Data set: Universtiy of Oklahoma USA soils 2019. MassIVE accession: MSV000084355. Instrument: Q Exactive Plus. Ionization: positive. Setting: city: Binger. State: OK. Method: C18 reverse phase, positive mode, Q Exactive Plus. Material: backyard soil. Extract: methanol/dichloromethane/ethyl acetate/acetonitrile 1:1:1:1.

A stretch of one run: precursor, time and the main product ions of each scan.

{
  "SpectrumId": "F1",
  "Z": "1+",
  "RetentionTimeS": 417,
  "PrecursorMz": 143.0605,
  "mzs": [62.930, 78.998, 97.008, 103.956, 121.966, 122.019],
  "intensities": [276, 57, 141, 76, 614, 1000]
}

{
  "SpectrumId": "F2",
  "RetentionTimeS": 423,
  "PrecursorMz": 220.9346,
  "mzs": [56.966, 57.071, 90.977, 174.985, 198.001],
  "intensities": [91, 133, 1000, 139, 110]
}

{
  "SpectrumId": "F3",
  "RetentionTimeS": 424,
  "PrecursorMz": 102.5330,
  "mzs": [56.966, 70.013, 79.018, 88.024],
  "intensities": [1000, 101, 421, 207]
}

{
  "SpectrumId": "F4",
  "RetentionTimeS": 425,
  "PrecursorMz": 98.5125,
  "mzs": [56.965, 70.066],
  "intensities": [1000, 65]
}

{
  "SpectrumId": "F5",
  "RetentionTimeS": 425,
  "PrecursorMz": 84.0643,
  "mzs": [56.050, 80.087],
  "intensities": [1000, 80]
}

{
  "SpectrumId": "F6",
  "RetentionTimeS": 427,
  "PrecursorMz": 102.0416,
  "mzs": [56.965, 70.013, 79.018, 88.024],
  "intensities": [1000, 135, 520, 199]
}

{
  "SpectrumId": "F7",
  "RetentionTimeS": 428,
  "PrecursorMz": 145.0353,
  "mzs": [62.930, 78.998, 84.960, 97.008, 103.956, 121.966, 122.019, 140.030, 145.035],
  "intensities": [414, 66, 70, 136, 142, 934, 1000, 62, 271]
}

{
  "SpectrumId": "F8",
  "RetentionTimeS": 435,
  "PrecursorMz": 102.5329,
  "mzs": [56.965, 70.013, 79.018, 88.024],
  "intensities": [1000, 130, 358, 175]
}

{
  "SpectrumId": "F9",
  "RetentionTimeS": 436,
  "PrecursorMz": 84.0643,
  "mzs": [56.050],
  "intensities": [1000]
}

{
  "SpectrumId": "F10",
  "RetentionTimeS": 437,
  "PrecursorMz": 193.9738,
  "mzs": [58.066, 107.049, 135.044],
  "intensities": [280, 158, 1000]
}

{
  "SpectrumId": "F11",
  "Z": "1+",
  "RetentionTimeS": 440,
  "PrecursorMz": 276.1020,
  "mzs": [56.965, 185.049, 194.049, 203.059, 212.059, 221.069, 226.075, 230.070, 235.075, 253.085],
  "intensities": [262, 211, 67, 518, 817, 201, 86, 1000, 446, 182]
}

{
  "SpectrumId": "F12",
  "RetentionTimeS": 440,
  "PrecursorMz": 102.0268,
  "mzs": [56.965, 70.013, 79.018, 88.024],
  "intensities": [1000, 117, 508, 236]
}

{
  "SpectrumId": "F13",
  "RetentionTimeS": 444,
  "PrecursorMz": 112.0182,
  "mzs": [56.966, 68.008, 77.013, 84.081, 88.005, 89.002, 98.008, 107.013, 112.018],
  "intensities": [115, 49, 352, 76, 68, 1000, 576, 55, 233]
}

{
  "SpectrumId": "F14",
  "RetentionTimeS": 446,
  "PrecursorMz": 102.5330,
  "mzs": [56.966, 70.013, 79.018, 88.024],
  "intensities": [1000, 132, 366, 161]
}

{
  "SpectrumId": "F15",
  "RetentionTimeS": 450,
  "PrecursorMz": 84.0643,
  "mzs": [56.050],
  "intensities": [1000]
}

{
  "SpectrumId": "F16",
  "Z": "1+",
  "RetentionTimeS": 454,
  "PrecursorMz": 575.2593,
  "mzs": [332.183, 507.272],
  "intensities": [46, 1000]
}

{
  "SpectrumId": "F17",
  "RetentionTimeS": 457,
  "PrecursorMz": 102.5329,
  "mzs": [56.965, 70.013, 79.018, 88.024],
  "intensities": [1000, 113, 378, 180]
}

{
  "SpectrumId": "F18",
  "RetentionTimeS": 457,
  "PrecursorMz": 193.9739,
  "mzs": [58.066, 107.049, 135.044],
  "intensities": [281, 151, 1000]
}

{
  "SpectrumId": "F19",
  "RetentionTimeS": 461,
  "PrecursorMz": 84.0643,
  "mzs": [56.050],
  "intensities": [1000]
}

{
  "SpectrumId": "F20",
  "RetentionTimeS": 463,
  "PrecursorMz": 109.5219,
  "mzs": [69.045, 72.938, 77.999, 86.007, 87.004, 96.010, 98.014],
  "intensities": [46, 43, 139, 59, 1000, 108, 50]
}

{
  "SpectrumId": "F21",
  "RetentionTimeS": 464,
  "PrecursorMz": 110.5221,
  "mzs": [69.045, 72.938, 77.999, 87.004, 88.005, 96.010, 97.010, 99.014],
  "intensities": [105, 71, 166, 1000, 424, 134, 278, 83]
}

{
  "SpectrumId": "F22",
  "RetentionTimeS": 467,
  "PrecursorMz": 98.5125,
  "mzs": [56.966, 57.045, 70.066],
  "intensities": [1000, 302, 66]
}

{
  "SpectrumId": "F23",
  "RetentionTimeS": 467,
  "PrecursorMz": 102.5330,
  "mzs": [56.965, 70.013, 79.018, 88.024],
  "intensities": [1000, 129, 472, 230]
}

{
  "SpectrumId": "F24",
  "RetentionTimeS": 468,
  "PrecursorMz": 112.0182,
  "mzs": [77.013, 88.005, 89.002, 97.010, 98.007, 112.018],
  "intensities": [66, 53, 1000, 42, 479, 222]
}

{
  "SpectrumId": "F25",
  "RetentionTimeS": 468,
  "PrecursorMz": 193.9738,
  "mzs": [58.066, 107.049, 135.044],
  "intensities": [263, 174, 1000]
}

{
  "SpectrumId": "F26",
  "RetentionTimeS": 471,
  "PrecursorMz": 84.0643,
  "mzs": [56.050],
  "intensities": [1000]
}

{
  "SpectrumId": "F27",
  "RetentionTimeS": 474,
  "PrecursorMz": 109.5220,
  "mzs": [69.045, 72.938, 77.999, 87.004, 96.010, 98.014],
  "intensities": [73, 42, 122, 1000, 86, 64]
}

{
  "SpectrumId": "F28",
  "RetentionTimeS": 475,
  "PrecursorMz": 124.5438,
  "mzs": [83.061, 84.045, 84.056, 107.061],
  "intensities": [1000, 152, 206, 263]
}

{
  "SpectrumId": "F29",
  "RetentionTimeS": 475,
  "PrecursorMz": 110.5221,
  "mzs": [69.045, 72.938, 77.999, 87.004, 88.005, 90.948, 96.010, 97.010, 99.014],
  "intensities": [101, 66, 134, 1000, 631, 41, 143, 341, 94]
}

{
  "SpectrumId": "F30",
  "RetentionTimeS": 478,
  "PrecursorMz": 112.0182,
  "mzs": [77.013, 88.005, 89.002, 98.007, 112.018],
  "intensities": [44, 52, 1000, 511, 265]
}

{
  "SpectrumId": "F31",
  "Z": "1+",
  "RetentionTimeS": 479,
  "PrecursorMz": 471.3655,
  "mzs": [57.071, 165.088, 181.119, 325.234],
  "intensities": [96, 1000, 408, 338]
}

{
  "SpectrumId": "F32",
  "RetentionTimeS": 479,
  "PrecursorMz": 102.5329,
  "mzs": [56.965, 70.013, 79.018, 88.024],
  "intensities": [1000, 104, 387, 185]
}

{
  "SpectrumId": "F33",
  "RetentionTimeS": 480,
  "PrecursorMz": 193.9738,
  "mzs": [58.066, 107.049, 135.044],
  "intensities": [277, 189, 1000]
}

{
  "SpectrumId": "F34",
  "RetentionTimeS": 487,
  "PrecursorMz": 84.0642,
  "mzs": [56.050, 71.905],
  "intensities": [1000, 134]
}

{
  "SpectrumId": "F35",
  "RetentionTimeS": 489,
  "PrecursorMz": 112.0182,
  "mzs": [88.005, 89.002, 98.008, 112.018],
  "intensities": [47, 1000, 746, 253]
}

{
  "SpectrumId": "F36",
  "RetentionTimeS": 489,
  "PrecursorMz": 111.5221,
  "mzs": [88.005, 89.002, 97.010, 98.008],
  "intensities": [1000, 457, 548, 252]
}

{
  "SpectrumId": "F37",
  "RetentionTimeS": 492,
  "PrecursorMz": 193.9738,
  "mzs": [58.066, 107.049, 135.044],
  "intensities": [227, 183, 1000]
}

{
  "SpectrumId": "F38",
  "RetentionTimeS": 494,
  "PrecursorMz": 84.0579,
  "mzs": [56.050, 79.929, 84.056],
  "intensities": [456, 31, 1000]
}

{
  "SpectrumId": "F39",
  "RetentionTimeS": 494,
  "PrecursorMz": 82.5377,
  "mzs": [55.055, 56.050, 69.617],
  "intensities": [79, 1000, 416]
}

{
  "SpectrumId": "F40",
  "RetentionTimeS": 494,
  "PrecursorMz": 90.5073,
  "mzs": [65.039, 72.045, 72.081, 76.066],
  "intensities": [68, 73, 1000, 51]
}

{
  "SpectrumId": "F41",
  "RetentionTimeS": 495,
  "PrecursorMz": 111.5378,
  "mzs": [57.935, 70.066, 88.005, 89.002, 97.010, 98.008, 100.012],
  "intensities": [63, 138, 1000, 892, 608, 514, 56]
}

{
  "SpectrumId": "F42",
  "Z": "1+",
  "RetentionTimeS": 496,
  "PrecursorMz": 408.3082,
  "mzs": [81.019, 94.027, 108.042, 136.073, 150.089, 164.104, 178.120, 192.135, 206.151, 220.168, 221.175, 236.162, 248.163, 250.177, 266.172, 362.302, 406.294],
  "intensities": [1000, 364, 60, 61, 62, 55, 146, 51, 115, 53, 222, 195, 41, 961, 260, 41, 65]
}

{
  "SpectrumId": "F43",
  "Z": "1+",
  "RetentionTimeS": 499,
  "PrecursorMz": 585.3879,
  "mzs": [153.054, 171.065, 205.170, 280.154, 309.129, 335.197, 421.255, 585.388],
  "intensities": [194, 114, 75, 121, 84, 79, 1000, 862]
}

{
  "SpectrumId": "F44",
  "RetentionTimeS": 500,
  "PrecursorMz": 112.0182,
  "mzs": [88.004, 89.002, 98.008, 101.011, 112.018],
  "intensities": [80, 1000, 641, 63, 257]
}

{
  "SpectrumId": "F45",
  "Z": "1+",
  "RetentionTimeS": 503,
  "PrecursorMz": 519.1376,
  "mzs": [73.047, 91.058, 114.074, 149.045, 167.055, 225.042, 239.094, 266.998, 281.051, 283.029, 299.029, 299.061, 344.975, 415.035],
  "intensities": [329, 505, 108, 318, 491, 117, 46, 157, 145, 192, 48, 1000, 237, 214]
}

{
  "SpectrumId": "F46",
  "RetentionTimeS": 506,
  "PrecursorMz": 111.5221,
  "mzs": [70.066, 78.999, 88.005, 89.002, 97.010, 98.007, 100.014],
  "intensities": [82, 79, 1000, 446, 611, 288, 77]
}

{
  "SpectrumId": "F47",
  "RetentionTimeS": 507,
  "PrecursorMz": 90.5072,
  "mzs": [51.610, 54.799, 56.535, 71.903, 72.081],
  "intensities": [50, 44, 51, 85, 1000]
}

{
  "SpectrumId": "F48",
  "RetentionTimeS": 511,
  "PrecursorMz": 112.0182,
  "mzs": [88.005, 89.002, 98.008, 100.013, 112.018],
  "intensities": [58, 1000, 559, 59, 262]
}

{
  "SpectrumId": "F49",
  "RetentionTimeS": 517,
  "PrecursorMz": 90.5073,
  "mzs": [57.814, 71.900, 72.081],
  "intensities": [54, 65, 1000]
}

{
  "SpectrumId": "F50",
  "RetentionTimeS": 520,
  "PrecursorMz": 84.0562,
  "mzs": [56.050, 57.053, 76.894, 84.056],
  "intensities": [470, 51, 35, 1000]
}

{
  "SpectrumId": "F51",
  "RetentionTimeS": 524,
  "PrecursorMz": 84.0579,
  "mzs": [56.050, 57.054, 84.056],
  "intensities": [412, 165, 1000]
}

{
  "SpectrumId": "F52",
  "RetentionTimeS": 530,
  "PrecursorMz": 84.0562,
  "mzs": [56.050, 57.054, 84.056],
  "intensities": [412, 164, 1000]
}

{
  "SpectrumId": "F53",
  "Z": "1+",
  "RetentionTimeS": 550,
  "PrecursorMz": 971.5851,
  "mzs": [203.143, 219.174, 301.177, 369.203, 371.219, 413.230, 427.243, 443.238, 459.232, 473.251, 589.349, 677.394, 694.366, 703.412, 733.429, 734.437, 895.528, 897.509, 915.513, 923.568, 938.586, 971.582],
  "intensities": [140, 434, 260, 357, 57, 102, 54, 95, 109, 59, 53, 171, 86, 72, 131, 128, 63, 204, 69, 106, 1000, 964]
}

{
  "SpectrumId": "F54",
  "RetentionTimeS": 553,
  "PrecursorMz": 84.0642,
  "mzs": [56.050, 57.054, 84.064],
  "intensities": [591, 1000, 663]
}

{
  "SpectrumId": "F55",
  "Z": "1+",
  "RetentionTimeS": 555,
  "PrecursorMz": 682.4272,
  "mzs": [125.060, 153.055, 171.065, 365.193, 477.318, 682.428],
  "intensities": [55, 116, 181, 78, 1000, 51]
}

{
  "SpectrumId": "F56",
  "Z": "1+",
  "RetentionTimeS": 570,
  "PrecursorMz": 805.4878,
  "mzs": [83.050, 107.049, 147.080, 149.060, 159.080, 163.112, 205.122, 219.174, 415.174, 471.237, 527.300, 563.227, 619.289],
  "intensities": [212, 713, 162, 180, 60, 1000, 55, 52, 379, 235, 217, 99, 51]
}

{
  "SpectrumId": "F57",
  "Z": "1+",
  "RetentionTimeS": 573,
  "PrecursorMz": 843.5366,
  "mzs": [147.080, 163.112, 203.143, 219.174, 843.536],
  "intensities": [47, 125, 249, 1000, 115]
}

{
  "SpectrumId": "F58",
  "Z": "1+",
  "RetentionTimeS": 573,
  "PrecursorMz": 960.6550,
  "mzs": [83.050, 107.049, 147.081, 149.060, 159.080, 163.111, 205.122, 219.175, 259.170, 415.175, 471.237, 527.300, 563.229, 581.237, 583.362, 619.287, 637.299, 639.426, 675.347, 693.365, 731.415, 900.597],
  "intensities": [292, 604, 100, 244, 53, 1000, 60, 430, 102, 651, 625, 719, 242, 456, 110, 246, 390, 47, 234, 172, 313, 59]
}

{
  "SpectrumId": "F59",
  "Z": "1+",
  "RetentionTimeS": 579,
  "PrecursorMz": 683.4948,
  "mzs": [105.070, 133.065, 161.059, 174.127, 188.143, 189.127, 216.138, 217.122, 218.154, 234.148, 244.132, 262.144, 280.153, 290.138, 308.148, 326.159, 335.218, 364.211, 391.282, 407.240, 519.365, 683.494],
  "intensities": [52, 68, 69, 107, 65, 95, 176, 66, 60, 162, 190, 124, 82, 96, 992, 64, 170, 112, 51, 202, 1000, 750]
}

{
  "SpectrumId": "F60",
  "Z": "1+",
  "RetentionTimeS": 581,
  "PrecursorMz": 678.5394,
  "mzs": [57.071, 71.086, 99.092, 147.116, 161.096, 181.049, 189.115, 244.170, 245.163, 246.184, 271.181, 272.162, 273.196, 289.191, 290.173, 299.175, 317.186, 318.171, 345.180, 345.219, 363.191, 419.253],
  "intensities": [53, 44, 49, 51, 60, 130, 169, 239, 133, 44, 61, 49, 380, 49, 74, 47, 213, 46, 1000, 58, 500, 60]
}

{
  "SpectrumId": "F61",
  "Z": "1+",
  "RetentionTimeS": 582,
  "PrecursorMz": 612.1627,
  "mzs": [73.047, 91.058, 114.073, 223.063, 225.043, 227.022, 266.998, 268.977, 281.049, 283.030, 285.009, 297.082, 299.061, 322.077, 355.069, 371.100, 373.080],
  "intensities": [245, 504, 164, 431, 1000, 183, 173, 119, 113, 248, 262, 283, 994, 57, 653, 90, 77]
}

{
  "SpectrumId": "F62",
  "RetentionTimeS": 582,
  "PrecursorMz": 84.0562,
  "mzs": [56.050, 57.054, 84.056],
  "intensities": [533, 1000, 545]
}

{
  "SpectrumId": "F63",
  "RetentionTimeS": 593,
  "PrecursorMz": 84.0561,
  "mzs": [56.050, 57.054, 84.056],
  "intensities": [575, 1000, 594]
}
